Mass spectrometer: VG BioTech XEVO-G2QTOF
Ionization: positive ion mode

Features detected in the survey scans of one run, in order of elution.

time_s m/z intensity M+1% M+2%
341 620.210 3.2e2 - -
341 112.017 2.9e2 - -
341 89.506 1.5e2 - -
341 612.273 1.2e2 - -
341 638.226 1.1e2 - -
341 224.167 1.1e2 - -
341 572.252 3.4e2 - -
341 481.175 3.0e2 - -
341 447.187 1.5e2 - -
342 550.210 4.0e2 - -
342 464.176 3.6e2 - -
342 163.038 2.8e2 - -
342 128.950 1.4e2 - -
344 655.258 4.4e2 - -
344 733.231 1.9e2 - -
345 499.233 2.4e2 - -
345 639.159 2.3e2 - -
345 620.235 2.0e2 - -
346 535.243 1.1e2 - -
346 568.181 1.1e2 - -
347 585.172 3.2e2 - -
347 523.202 2.9e2 - -
347 467.236 2.7e2 - -
347 481.230 2.7e2 - -
347 551.296 1.8e2 - -
349 525.178 2.4e2 - -
349 275.198 1.8e2 - -
350 221.193 4.8e2 - -
350 493.189 3.8e2 - -
350 1040.431 3.2e2 - -
350 219.174 3.1e2 - -
350 159.116 1.2e2 - -
350 211.130 1.1e2 - -
353 277.215 4.5e2 - -
353 497.216 3.8e2 - -
353 525.268 1.6e2 - -
355 691.214 4.4e2 - -
355 209.154 1.7e2 - -
355 213.149 1.3e2 - -
356 749.130 3.3e2 - -
356 644.258 2.7e2 - -
356 747.155 2.3e2 - -
356 634.297 2.2e2 - -
356 147.118 2.0e2 - -
356 395.332 2.0e2 - -
356 123.116 1.6e2 - -
356 309.218 1.4e2 - -
356 525.228 1.3e2 - -
356 543.234 1.3e2 - -
357 469.247 3.8e2 - -
357 465.225 2.9e2 - -
357 135.117 1.9e2 - -
357 748.135 1.4e2 - -
357 201.161 1.9e2 - -
357 109.101 1.7e2 - -
357 620.224 1.6e2 - -
357 586.175 1.5e2 - -
357 175.147 1.1e2 - -
357 130.966 1.1e2 - -
360 111.520 1.3e2 - -
361 302.568 3.5e2 - -
361 1093.329 2.1e2 - -
362 193.123 4.5e2 - -
362 133.101 3.5e2 - -
362 231.051 3.1e2 - -
362 549.178 2.5e2 - -
362 1262.714 1.3e2 - -
362 645.292 1.1e2 - -
363 645.403 4.5e2 - -
363 929.484 3.7e2 - -
363 420.220 3.5e2 - -
363 523.217 3.4e2 - -
363 379.333 3.4e2 - -
363 151.110 3.0e2 - -
363 135.115 2.3e2 - -
363 121.101 1.6e2 - -
364 112.020 3.6e2 - -
364 1083.029 2.6e2 - -
364 145.047 1.3e2 - -
365 1082.601 3.3e2 - -
365 251.144 2.7e2 - -
365 147.115 1.3e2 - -
365 609.169 3.6e2 - -
365 570.224 2.8e2 - -
365 547.199 1.8e2 - -
365 1083.182 1.4e2 - -
366 624.193 3.0e2 - -
366 622.206 2.6e2 - -
366 625.174 1.7e2 - -
366 624.221 1.4e2 - -
366 190.957 1.3e2 - -
366 102.034 1.2e2 - -
366 621.226 1.1e2 - -
368 616.287 2.4e2 - -
368 1082.323 2.3e2 - -
368 169.977 2.1e2 - -
368 947.521 2.0e2 - -
368 646.277 1.6e2 - -
368 842.248 1.3e2 - -
368 648.210 1.2e2 - -
368 113.016 1.1e2 - -
368 153.126 2.2e2 - -
368 947.400 1.4e2 - -
368 1107.737 1.2e2 - -
368 1082.748 3.1e2 - -
368 1082.458 2.8e2 - -
368 498.223 2.4e2 - -
368 500.261 1.1e2 - -
369 625.249 3.6e2 - -
369 560.301 3.0e2 - -
369 620.217 2.5e2 - -
369 521.204 1.5e2 - -
369 527.188 4.4e2 - -
369 616.306 3.0e2 46 -
369 625.274 3.0e2 - -
369 451.242 1.2e2 - -
370 634.312 5.0e2 48 -
370 560.278 4.3e2 - -
370 453.257 2.7e2 - -
370 467.243 2.6e2 - -
370 635.301 2.4e2 - -
370 163.041 2.3e2 - -
370 221.187 2.1e2 - -
370 525.215 2.0e2 - -
370 297.242 1.6e2 - -
370 586.174 4.9e2 - -
370 560.289 4.1e2 - -
370 623.187 2.8e2 - -
370 516.241 2.6e2 - -
370 626.252 2.3e2 - -
370 467.233 2.1e2 - -
370 269.223 2.0e2 - -
370 543.238 1.5e2 - -
370 648.223 1.4e2 - -
371 572.247 2.4e2 - -
371 405.279 1.9e2 - -
371 185.149 1.6e2 - -
372 453.271 3.5e2 - -
372 567.153 3.5e2 - -
372 515.241 3.0e2 - -
372 716.231 1.9e2 - -
372 609.154 1.8e2 - -
372 529.220 1.7e2 - -
372 569.167 1.5e2 - -
372 441.154 1.5e2 - -
372 1082.472 2.7e2 - -
372 523.204 2.7e2 - -
372 755.260 1.6e2 - -
372 755.238 1.3e2 - -
372 454.263 1.2e2 - -
373 497.228 5.4e2 - -
373 541.208 5.1e2 29 -
373 567.172 5.1e2 - -
373 574.264 3.6e2 - -
373 634.326 1.9e2 - -
373 641.159 1.5e2 - -
373 449.232 1.5e2 - -
373 465.244 1.4e2 - -
373 688.261 1.7e2 - -
373 111.520 1.4e2 - -
373 609.181 1.4e2 - -
373 147.932 1.4e2 - -
373 188.960 1.1e2 - -
374 441.306 3.3e2 - -
374 110.022 2.5e2 - -
374 691.254 2.2e2 - -
374 527.177 1.9e2 - -
374 1082.618 1.8e2 - -
374 657.288 2.6e2 - -
374 184.983 2.2e2 - -
374 295.224 1.9e2 - -
376 110.019 3.3e2 - -
376 691.268 2.3e2 - -
376 481.227 4.1e2 - -
376 158.965 3.4e2 - -
376 420.221 3.2e2 - -
376 483.222 2.0e2 - -
376 127.037 1.3e2 - -
376 482.217 1.2e2 - -
377 634.304 5.1e2 - -
377 137.132 4.8e2 - -
377 251.140 2.9e2 - -
377 203.179 2.2e2 - -
377 197.152 1.4e2 - -
377 171.144 1.4e2 - -
377 130.966 2.6e2 - -
377 453.259 2.1e2 - -
378 586.168 1.8e2 - -
378 405.289 1.6e2 - -
378 405.274 1.3e2 - -
379 689.356 3.6e2 - -
379 459.308 2.1e2 - -
379 231.049 2.0e2 - -
379 139.988 1.9e2 - -
379 525.210 1.4e2 - -
380 303.564 4.7e2 - -
380 502.263 4.0e2 - -
380 526.201 3.6e2 - -
380 570.231 2.8e2 - -
380 277.223 2.7e2 - -
380 571.244 2.3e2 - -
380 277.209 1.7e2 - -
381 295.227 4.5e2 - -
381 467.225 3.0e2 - -
381 485.240 1.4e2 - -
381 112.519 1.4e2 - -
382 604.207 2.7e2 - -
382 525.193 1.8e2 - -
382 1075.336 1.6e2 - -
382 155.107 1.6e2 - -
382 605.198 2.2e2 - -
382 185.151 1.8e2 - -
384 537.190 4.0e2 - -
384 499.236 2.5e2 - -
384 163.037 2.1e2 - -
384 293.207 1.9e2 - -
384 453.270 1.6e2 - -
384 567.179 1.4e2 - -
385 516.257 4.3e2 - -
385 567.212 4.1e2 - -
385 251.136 3.1e2 - -
385 153.127 2.8e2 - -
385 481.217 2.8e2 - -
385 655.271 1.7e2 - -
385 689.291 1.1e2 - -
386 689.309 2.7e2 - -
386 453.257 1.7e2 - -
386 297.628 1.6e2 - -
386 620.213 1.3e2 - -
386 1082.319 1.2e2 - -
386 544.206 2.6e2 - -
386 654.257 2.2e2 - -
386 654.288 1.8e2 - -
386 711.243 1.7e2 - -
387 527.190 5.2e2 - -
387 591.201 1.6e2 - -
387 109.102 1.3e2 - -
387 169.121 1.2e2 - -
388 547.200 2.4e2 - -
388 139.986 2.0e2 - -
388 528.200 1.6e2 - -
388 518.242 1.2e2 - -
389 408.302 1.2e2 - -
389 1262.701 1.1e2 - -
389 425.296 4.1e2 - -
389 692.376 3.5e2 - -
389 530.206 3.4e2 - -
389 203.182 3.1e2 - -
389 437.260 2.4e2 - -
389 219.170 2.2e2 - -
389 523.186 2.1e2 - -
389 154.990 1.4e2 - -
390 559.220 3.5e2 - -
390 517.232 2.9e2 - -
390 419.253 2.8e2 - -
390 465.225 2.4e2 - -
390 113.015 1.4e2 - -
390 619.300 4.4e2 - -
390 483.231 2.4e2 - -
390 224.165 1.8e2 - -
390 656.267 1.8e2 - -
390 149.931 1.7e2 - -
390 528.188 1.4e2 - -
392 112.017 5.3e2 - -
392 147.931 2.0e2 - -
392 295.219 1.7e2 - -
392 130.050 1.8e2 - -
392 609.170 1.4e2 - -
392 121.062 1.2e2 - -
393 397.344 3.0e2 39 -
393 603.212 4.2e2 - -
393 620.320 2.6e2 - -
393 277.215 2.4e2 - -
393 90.503 2.4e2 - -
393 295.227 2.3e2 - -
393 253.182 2.2e2 - -
393 157.121 1.1e2 - -
393 139.988 2.4e2 - -
393 620.333 2.2e2 - -
393 186.981 1.6e2 - -
393 250.129 1.2e2 - -
393 223.168 1.2e2 - -
393 350.570 1.2e2 - -
393 1082.459 1.1e2 - -
393 171.149 1.1e2 - -
393 525.270 2.5e2 - -
394 251.139 4.6e2 - -
394 128.951 2.3e2 - -
394 169.980 1.6e2 - -
394 158.000 1.6e2 - -
394 545.227 1.2e2 - -
394 251.136 3.4e2 - -
394 163.038 2.1e2 - -
394 525.172 3.2e2 30 -
394 188.955 1.7e2 - -
394 111.522 1.6e2 - -
395 525.179 4.9e2 - -
395 149.131 1.4e2 - -
395 661.393 1.4e2 - -
395 367.183 1.2e2 - -
395 334.086 5.4e2 - -
395 304.575 2.4e2 - -
396 475.178 4.9e2 - -
396 450.191 2.1e2 - -
398 316.107 3.3e2 - -
398 332.089 2.6e2 - -
398 325.590 2.6e2 - -
398 451.212 1.6e2 - -
398 794.258 1.4e2 - -
399 523.205 5.0e2 - -
399 431.182 2.6e2 - -
399 554.244 1.3e2 - -
402 121.101 5.2e2 - -
402 192.137 4.8e2 - -
402 203.180 3.7e2 - -
402 526.209 3.6e2 - -
402 532.316 2.4e2 - -
402 544.300 2.0e2 - -
402 130.008 1.6e2 - -
402 470.243 1.4e2 - -
402 650.305 3.4e2 - -
402 603.205 3.0e2 - -
402 217.193 1.8e2 - -
402 499.247 1.5e2 - -
402 544.284 1.4e2 - -
402 543.184 1.3e2 - -
403 535.224 2.7e2 - -
403 163.039 2.2e2 - -
403 648.227 1.5e2 - -
403 197.153 1.1e2 - -
403 139.991 1.6e2 - -
403 128.107 1.1e2 - -
403 603.189 4.6e2 - -
403 504.289 3.0e2 - -
403 295.229 2.0e2 - -
403 511.187 1.8e2 - -
403 112.519 1.6e2 - -
404 495.214 4.7e2 - -
404 547.204 4.3e2 - -
404 569.192 1.3e2 - -
404 435.254 3.4e2 - -
404 542.228 2.6e2 - -
404 551.168 1.7e2 - -
404 579.190 1.6e2 - -
404 148.058 1.1e2 - -
404 265.157 1.1e2 - -
404 184.982 2.5e2 - -
404 186.957 2.2e2 - -
404 606.222 1.6e2 - -
405 547.196 4.4e2 33 -
405 598.293 2.8e2 - -
405 603.206 2.5e2 - -
405 481.215 2.3e2 - -
405 130.049 1.7e2 - -
405 182.981 1.5e2 - -
405 113.017 1.4e2 - -
405 141.983 1.2e2 - -
405 513.225 1.1e2 - -
405 616.295 5.3e2 60 -
405 606.235 2.5e2 - -
405 188.956 1.4e2 - -
405 204.132 1.3e2 - -
405 548.225 1.1e2 - -
405 130.963 1.3e2 - -
406 511.199 3.2e2 - -
406 224.161 2.3e2 - -
406 542.216 2.1e2 - -
406 579.194 1.9e2 - -
406 544.292 1.7e2 - -
406 436.264 1.5e2 - -
406 169.974 1.4e2 - -
406 102.033 1.8e2 - -
406 586.294 1.8e2 30 -
406 595.263 1.8e2 - -
406 491.164 1.4e2 - -
406 435.247 3.7e2 - -
406 299.648 1.8e2 - -
406 523.221 1.7e2 - -
406 586.276 1.4e2 - -
407 503.198 3.1e2 - -
407 435.257 3.0e2 - -
407 544.302 2.7e2 - -
407 128.951 1.5e2 - -
407 537.195 2.8e2 - -
407 184.985 2.6e2 - -
407 139.987 1.5e2 - -
407 481.222 4.4e2 - -
407 598.285 2.4e2 - -
407 121.065 2.3e2 - -
407 153.123 2.1e2 - -
407 224.166 2.1e2 - -
407 516.253 1.8e2 - -
407 197.156 1.4e2 - -
407 569.196 1.3e2 - -
407 603.360 2.9e2 - -
407 465.222 2.3e2 - -
407 516.264 2.1e2 - -
407 130.967 2.0e2 - -
407 529.206 1.6e2 - -
408 423.286 3.6e2 - -
